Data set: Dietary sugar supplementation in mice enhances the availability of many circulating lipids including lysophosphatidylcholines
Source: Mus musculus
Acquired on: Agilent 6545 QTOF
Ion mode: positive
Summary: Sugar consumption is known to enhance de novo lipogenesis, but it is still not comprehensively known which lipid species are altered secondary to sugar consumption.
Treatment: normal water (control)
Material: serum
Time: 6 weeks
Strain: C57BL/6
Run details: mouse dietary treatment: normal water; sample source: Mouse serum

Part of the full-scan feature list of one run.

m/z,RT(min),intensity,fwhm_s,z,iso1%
972.9,24.04,6.9e4,5,1,59
986.9,24.04,1.6e4,6,1,61
928.8,24.05,1.6e4,7,1,71
998.9,24.05,6.1e3,7,1,64
203.2,24.05,2.1e3,6,1,20
219.2,24.05,1.9e3,7,-,-
714.6,24.06,1.8e6,6,1,51
369.4,24.06,6.4e5,6,1,26
697.6,24.06,8.7e3,6,1,53
257.2,24.06,3.1e3,6,1,25
259.2,24.06,2.3e3,6,1,23
247.2,24.06,2.0e3,7,1,21
1012.9,24.06,1.9e3,7,-,-
161.1,24.07,9.0e3,7,-,-
175.1,24.07,5.8e3,6,-,-
243.2,24.07,3.6e3,6,-,-
741.6,24.07,2.7e3,7,1,53
215.2,24.07,2.7e3,6,-,-
381.4,24.08,2.0e3,8,1,36
719.6,24.09,3.7e4,7,1,44
702.6,24.13,1.1e4,4,1,47
864.8,24.14,4.5e3,4,1,57
960.9,24.14,4.2e3,3,-,-
664.6,24.16,6.5e4,3,1,41
890.8,24.16,7.9e3,4,1,52
669.6,24.16,3.3e3,2,1,44
916.8,24.16,2.5e3,5,1,78
383.4,24.17,8.3e3,6,1,26
369.4,24.17,7.8e5,2,-,-
695.6,24.17,1.8e4,3,1,45
690.6,24.18,1.6e6,2,-,-
1369.2,24.18,2.2e3,4,-,-
728.6,24.19,1.4e4,4,1,48
674.6,24.22,1.8e4,6,-,-
694.6,24.22,4.2e3,6,1,13
189.2,24.22,3.9e3,7,1,22
386.4,24.22,2.6e3,7,1,33
151.1,24.22,2.3e3,6,-,-
203.2,24.22,4.7e3,6,1,17
217.2,24.22,4.6e3,6,1,15
